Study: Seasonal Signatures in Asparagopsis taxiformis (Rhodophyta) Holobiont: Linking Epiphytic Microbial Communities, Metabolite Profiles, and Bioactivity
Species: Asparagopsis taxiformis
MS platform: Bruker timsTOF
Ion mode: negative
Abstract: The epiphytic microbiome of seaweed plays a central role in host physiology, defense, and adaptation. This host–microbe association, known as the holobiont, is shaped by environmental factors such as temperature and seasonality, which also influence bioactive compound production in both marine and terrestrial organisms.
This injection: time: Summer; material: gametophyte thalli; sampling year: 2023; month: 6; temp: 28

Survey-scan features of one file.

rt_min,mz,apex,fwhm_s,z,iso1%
9.69,571.1723,1.3e4,7,1,30
9.69,615.1982,1.1e4,11,1,28
9.69,567.3902,9.3e3,9,1,39
9.69,586.4516,8.2e3,7,-,-
9.72,561.4193,1.0e5,8,1,32
9.72,339.3268,1.0e5,13,1,22
9.75,574.2759,3.6e4,9,-,-
9.75,601.2870,2.5e4,13,1,37
9.75,369.3009,2.5e4,9,1,25
9.75,647.2921,2.1e4,9,1,34
9.75,605.4451,1.4e4,8,1,32
9.75,637.2633,1.2e4,9,1,37
9.75,620.2834,9.2e3,11,-,-
9.75,223.0283,9.0e3,9,-,-
9.78,445.3432,4.9e4,9,1,32
9.78,418.3329,3.1e4,9,-,-
9.78,432.3479,2.9e4,9,-,-
9.78,399.3377,1.3e4,9,1,25
9.78,435.3145,1.3e4,9,-,-
9.78,713.1681,1.1e4,8,-,-
9.78,686.1573,8.0e3,9,-,-
9.81,416.3529,1.4e6,8,1,29
9.81,462.3583,6.5e5,8,1,30
9.81,443.3638,5.4e5,8,1,31
9.81,479.3405,3.8e5,9,1,31
9.81,489.3692,3.6e5,8,1,32
9.81,476.3743,1.1e5,8,1,39
9.81,389.3418,6.8e4,8,-,-
9.81,571.2763,6.7e4,9,1,32
9.81,503.3847,4.4e4,8,1,35
9.81,435.3478,4.3e4,9,-,-
9.81,616.4612,4.1e4,8,-,-
9.81,523.2900,3.1e4,9,1,32
9.81,506.3593,2.6e4,9,1,39
9.81,449.3632,2.1e4,9,-,-
9.81,476.2755,2.1e4,15,1,29
9.81,628.4607,1.2e4,9,1,38
9.84,686.3078,4.8e5,15,1,31
9.84,700.3236,3.6e5,15,1,31
9.84,575.4345,2.3e5,9,1,35
9.84,312.2908,5.3e4,17,1,21
9.84,516.2879,4.7e4,15,1,29
9.84,658.2768,4.4e4,11,1,28
9.84,640.3024,4.4e4,15,1,28
9.84,672.2924,3.4e4,13,1,29
9.84,711.2878,2.9e4,7,-,-
9.84,496.2817,2.2e4,15,1,30
9.84,556.3000,1.6e4,15,1,27
9.84,680.3170,1.5e4,17,1,34
9.84,697.2723,1.4e4,7,-,-
9.84,405.0364,1.3e4,15,-,-
9.84,332.2968,1.1e4,17,1,20
9.84,461.3647,1.0e4,9,-,-
9.84,391.0206,9.5e3,17,-,-
9.87,404.3530,1.2e5,7,1,31
9.87,450.3587,7.1e4,9,1,30
9.87,431.3638,6.0e4,7,-,-
9.87,467.3405,5.1e4,9,1,31
9.87,473.2823,3.0e4,7,-,-
9.87,365.3422,2.4e4,11,1,25
9.87,727.6348,1.6e4,9,1,47
9.90,283.2642,5.5e6,7,1,19
9.90,613.5592,9.1e4,9,1,44
9.90,433.3432,8.4e4,7,1,26
9.90,447.3585,2.7e4,7,-,-
9.90,423.3145,2.2e4,7,1,29
9.90,924.5726,1.9e4,7,-,-
9.90,387.3376,1.5e4,7,-,-
9.90,757.6556,1.4e4,9,1,53
9.90,421.3507,1.1e4,7,-,-
9.90,657.5936,8.0e3,7,-,-
9.94,578.2266,3.7e4,13,-,-
9.94,651.2431,3.4e4,13,1,33
9.94,641.2138,2.7e4,13,1,32
9.94,471.3588,2.5e4,9,1,33
9.94,458.3637,1.8e4,9,-,-
9.94,580.2245,1.4e4,13,-,-
9.94,438.3583,1.0e4,9,1,30
9.94,624.2318,9.9e3,15,-,-
9.94,461.3299,9.6e3,9,-,-
9.94,392.3521,8.6e3,9,-,-
9.94,485.3744,8.2e3,9,-,-
9.94,733.1494,8.1e3,13,-,-
9.97,793.5134,4.9e4,6,1,48
9.97,605.2817,4.3e4,9,1,35
9.97,383.3528,2.3e4,17,1,28
9.97,619.2974,2.2e4,9,1,40
9.97,559.2766,1.4e4,13,-,-
9.97,578.2708,1.2e4,9,1,35
9.97,595.2529,9.0e3,9,-,-
10.00,630.4771,1.3e4,9,1,44
10.03,309.2801,5.5e5,9,1,21
10.03,605.2376,6.6e4,13,1,30
10.03,421.3436,6.6e4,6,1,26
10.03,561.4555,3.1e4,11,1,37
10.03,656.4926,2.6e4,8,1,45
10.03,394.3324,2.6e4,6,-,-
10.03,408.3482,2.5e4,6,1,26
10.03,411.3144,1.6e4,6,-,-
10.03,639.5746,1.1e4,8,1,51
10.03,375.3376,9.9e3,6,-,-
10.06,445.3696,2.7e5,11,1,31
10.06,239.0599,3.4e4,9,1,18
10.06,285.0444,2.1e4,8,1,24
10.06,430.3688,2.1e4,9,1,40
10.06,682.5083,9.9e3,9,-,-
10.06,457.3797,8.3e3,9,-,-
10.09,589.4509,4.5e4,9,1,37
10.09,459.3591,3.3e4,9,1,33
10.09,432.3484,2.0e4,9,-,-
10.09,165.0409,1.4e4,11,1,15
10.09,223.0284,8.6e3,11,-,-
10.12,367.3581,1.7e4,19,1,29
10.12,313.0789,1.3e4,9,1,28
10.12,449.3302,9.0e3,9,-,-
10.12,631.2970,8.0e3,19,-,-
10.16,418.3687,2.1e5,8,1,29
10.16,464.3744,1.2e5,8,1,31
10.16,481.3563,8.6e4,8,1,31
10.16,491.3849,8.3e4,8,1,30
10.16,478.3897,2.4e4,9,-,-
10.16,507.4052,1.5e4,8,1,36
10.16,573.2922,1.2e4,8,-,-
10.16,437.3631,9.8e3,11,-,-
10.19,447.3591,4.6e5,8,1,30
10.19,434.3638,2.2e5,8,1,29
10.19,420.3483,2.2e5,8,-,-
10.19,461.3747,1.7e5,8,-,-
10.19,437.3304,1.2e5,8,1,29
10.19,401.3536,8.7e4,8,1,28
10.19,609.2329,4.2e4,9,1,32
10.19,563.2270,3.2e4,9,1,33
10.19,623.2479,2.3e4,9,1,34
10.19,374.3429,1.9e4,8,-,-
10.19,599.2037,1.3e4,9,1,31
10.19,685.6248,9.0e3,11,-,-
10.22,575.4714,5.6e4,9,1,39
10.22,335.2958,3.5e4,9,1,25
10.22,375.3266,8.4e3,6,-,-
10.25,126.9220,1.5e4,15,-,-
10.25,451.2932,1.1e4,118,1,30
10.28,311.2956,1.2e5,8,-,-
10.28,670.5082,6.8e4,8,1,40
10.28,515.4137,5.7e4,8,1,35
10.28,376.2964,2.4e4,64,-,-
10.28,124.9244,1.4e4,23,-,-
10.31,389.3092,2.2e5,73,1,28
10.31,603.4664,1.8e4,13,1,38
10.34,375.2936,9.0e4,64,1,27
10.34,697.4062,1.1e4,8,1,47
10.38,686.3084,2.5e5,15,1,30
10.38,647.4560,1.2e4,9,1,37
10.38,631.4609,1.1e4,15,1,37
10.41,700.3242,1.6e5,15,1,31
10.41,446.3645,4.7e4,13,-,-
10.41,460.3794,4.5e4,11,-,-
10.41,657.4770,3.5e4,9,1,38
10.41,487.3905,3.1e4,13,1,33
10.41,463.3464,3.0e4,13,1,29
10.41,655.4217,2.8e4,11,1,46
10.41,443.3537,2.1e4,8,1,34
10.41,427.3692,1.5e4,15,1,35
10.41,382.2964,1.1e4,8,-,-
10.41,400.3586,8.0e3,9,-,-
10.44,297.2803,1.8e5,8,1,20
10.44,663.3660,1.2e4,8,-,-
10.44,352.2860,1.1e4,6,-,-
10.44,324.2989,1.0e4,15,-,-
10.44,683.4928,9.8e3,9,-,-
10.44,684.5236,9.5e3,8,1,41
10.47,829.5112,1.0e4,9,1,57
10.50,520.3932,1.2e5,91,1,34
10.50,699.4231,2.8e4,9,1,38
10.50,915.5989,1.1e4,11,1,65
10.50,462.3776,1.1e4,13,-,-
10.50,448.3779,1.0e4,8,-,-
10.53,645.4775,5.3e4,8,1,39
10.53,323.2959,4.0e4,17,-,-
10.53,589.2432,1.2e4,9,1,27
10.53,635.2484,9.6e3,25,1,31
10.56,329.2884,9.6e4,45,1,25
10.56,671.4934,3.0e4,11,1,43
10.56,668.3185,1.8e4,11,1,30
10.56,422.8403,1.5e4,9,2,63
10.56,682.3338,1.2e4,17,1,35
10.56,479.3745,1.2e4,8,1,39
10.56,547.4221,8.2e3,89,-,-
10.60,417.3403,1.3e4,38,1,27
10.60,477.3592,8.7e3,9,-,-
10.63,519.3908,3.2e5,91,-,-
10.63,687.5785,1.3e5,84,1,54
10.63,579.3577,2.4e4,89,1,44
10.63,585.4927,1.0e4,8,-,-
10.66,431.3167,2.3e4,9,1,30
10.66,736.2890,7.9e3,13,1,38
10.69,449.2945,5.4e4,106,1,38
10.69,326.2705,3.3e4,11,1,21
10.69,659.4926,2.9e4,13,1,42
10.69,112.9856,2.4e4,100,-,-
10.69,695.4279,2.4e4,9,1,44
10.69,623.4528,1.4e4,15,1,43
10.69,729.4332,1.2e4,11,1,44
10.69,522.3920,1.1e4,93,-,-
10.69,282.2809,9.1e3,13,-,-
10.69,344.2806,8.2e3,15,1,31
10.72,435.8480,3.4e4,11,2,57
10.72,715.6097,1.2e4,81,-,-
10.78,713.4379,1.1e5,9,1,43
10.78,162.9826,1.5e4,7,-,-
10.85,336.3273,6.9e4,7,1,25
10.85,305.1978,5.8e4,85,1,24
10.85,396.3482,1.9e4,7,1,27
10.85,693.4117,1.1e4,6,-,-
10.85,658.2905,8.9e3,15,1,30
10.88,718.3147,1.4e6,15,1,30
10.88,704.2991,5.6e5,17,1,30
10.88,312.2914,2.9e5,17,1,21
10.88,694.2704,1.1e5,13,1,29
10.88,423.0275,5.5e4,17,1,12
10.88,677.5497,4.6e4,42,1,50
10.88,1175.7758,4.4e4,15,1,79
10.88,681.4119,2.6e4,11,1,44
10.88,598.2753,1.5e4,15,1,31
10.88,409.0118,1.1e4,19,-,-
10.88,523.2755,9.2e3,13,1,44
10.88,669.4115,8.4e3,9,1,43
10.91,473.3850,3.3e5,64,1,36
10.91,533.4065,2.5e5,53,1,40
10.91,509.3621,1.2e5,57,1,36
10.91,533.3523,6.1e4,46,1,41
10.91,654.3026,5.7e4,8,1,30
10.91,484.3055,3.5e4,8,1,28
10.91,593.3739,2.8e4,51,1,47
10.91,551.3629,2.3e4,44,1,45
10.91,653.4592,1.4e4,45,1,54
10.91,725.4390,1.2e4,11,1,50
10.91,685.5080,1.1e4,9,1,50
10.91,677.4493,9.4e3,49,1,58
10.91,773.5383,9.0e3,19,1,45
10.91,727.4180,8.3e3,15,1,45
10.91,611.3296,8.0e3,52,1,47
10.94,701.5942,1.5e5,49,1,52
10.94,462.3592,1.1e5,8,1,31
10.94,617.4824,9.8e4,83,1,52
10.94,239.0779,3.9e4,67,1,18
10.94,641.5732,3.3e4,57,1,54
10.94,785.6697,3.0e4,68,1,64
10.94,587.3397,2.4e4,55,1,42
10.94,881.5426,1.5e4,9,1,56
10.94,787.5569,1.3e4,13,1,49
10.94,867.5264,9.8e3,9,1,49
10.94,729.6254,8.9e3,47,1,57
10.94,457.8610,8.0e3,13,2,56
10.97,411.3849,1.7e4,9,1,31
11.00,915.5990,1.9e5,8,1,61
11.00,961.6041,3.9e4,6,1,56
11.00,951.5750,2.4e4,8,1,60
11.00,662.3280,1.9e4,9,1,38
11.00,648.3122,1.7e4,9,1,29
11.00,365.1644,1.5e4,82,-,-
11.00,668.3190,1.3e4,9,1,31
11.00,380.7144,1.3e4,47,-,-
11.00,682.3337,8.8e3,11,-,-
11.03,311.2960,4.0e5,9,-,-
11.03,117.9288,4.4e4,43,-,-
11.03,493.3902,1.6e4,9,1,38
11.03,787.6721,8.6e3,71,-,-
11.07,673.5087,2.0e4,9,1,41
11.07,709.4078,1.9e4,9,1,41
11.07,100.9337,1.6e4,75,-,-
11.07,691.3965,1.4e4,8,-,-
11.10,116.9286,3.8e5,43,-,-
11.10,436.8559,2.5e4,9,2,58
11.10,114.9342,1.9e4,43,-,-
11.10,216.8332,1.6e4,18,-,-
11.13,337.3117,8.1e5,9,1,23
11.13,689.5799,3.1e4,84,1,34
11.13,711.4221,1.5e4,9,1,43
11.13,831.6749,7.9e3,86,-,-
11.16,623.4534,1.5e4,10,1,40
11.16,919.4444,1.2e4,12,1,45
11.19,353.3430,5.3e4,12,1,28
11.19,434.3089,2.7e4,7,1,26
11.21,529.4629,3.6e4,29,1,37
11.21,364.3222,9.5e3,6,-,-
11.26,481.3326,2.7e4,8,1,33
11.26,449.8635,8.3e3,9,2,54
11.29,460.3436,7.0e4,6,1,32
11.29,282.2808,5.7e4,9,1,22
11.29,483.3481,4.5e4,6,1,32
11.29,185.0610,1.5e4,6,-,-
11.29,672.2735,1.3e4,10,1,31
11.32,686.3087,3.4e5,11,1,30
11.32,700.3245,1.8e5,11,1,30
11.32,516.2883,1.5e4,10,1,32
11.32,676.2779,1.4e4,12,-,-
11.32,640.3028,1.1e4,11,1,31
11.35,363.3272,1.3e4,8,1,25
11.42,505.3899,1.0e4,8,1,33
11.42,491.3744,9.1e3,8,1,33
11.44,497.3405,2.0e4,8,1,31
11.44,483.3250,1.0e4,8,1,30
11.50,461.3636,9.6e3,9,-,-
11.52,695.4276,1.5e4,13,1,45
11.59,236.9164,2.2e4,21,-,-
11.62,238.9123,1.6e4,19,-,-
11.67,122.9695,1.8e4,11,-,-
11.69,118.9247,1.9e4,13,-,-
11.69,200.8932,1.5e4,13,-,-
11.73,276.8751,2.5e4,16,-,-
11.73,136.8919,1.9e4,21,-,-
11.75,134.8947,5.5e4,19,-,-
12.08,194.9061,3.9e4,63,-,-
12.17,206.9501,1.4e4,54,-,-
12.19,400.8684,3.2e4,34,-,-
12.19,122.9677,8.8e3,55,-,-
12.20,228.9321,2.1e4,52,-,-
12.20,440.8608,1.4e4,34,-,-
12.20,612.7975,8.6e3,27,-,-
12.22,188.9395,2.9e4,57,-,-
12.24,334.8967,2.7e4,40,-,-
12.24,506.8326,9.7e3,32,-,-
12.24,100.9858,9.6e3,54,-,-
12.26,294.9042,2.0e4,39,-,-
12.27,144.9756,1.1e4,53,-,-
12.29,312.9145,1.1e4,46,-,-
13.71,261.0596,9.0e3,11,1,17
13.73,239.0777,3.5e4,10,1,17
13.76,293.1760,5.1e4,6,1,20
13.76,236.1055,1.7e4,6,-,-
13.76,221.1544,1.0e4,6,-,-
13.95,235.1216,1.1e4,7,-,-
14.32,325.3115,9.2e3,26,-,-
14.35,365.1642,1.1e4,31,1,30
14.42,305.1977,2.5e4,34,1,23
14.44,389.3094,1.4e4,33,1,32
14.45,407.2655,2.5e4,38,-,-
14.47,329.2884,1.9e4,37,1,26
14.50,473.3853,1.3e4,30,-,-
14.50,351.3270,8.6e3,18,-,-
14.52,408.2677,8.2e3,35,-,-
14.54,690.2836,9.0e3,29,-,-
14.55,443.2421,1.1e4,28,1,34
14.64,205.1599,4.3e4,7,1,14
14.73,227.2020,1.9e4,7,1,19
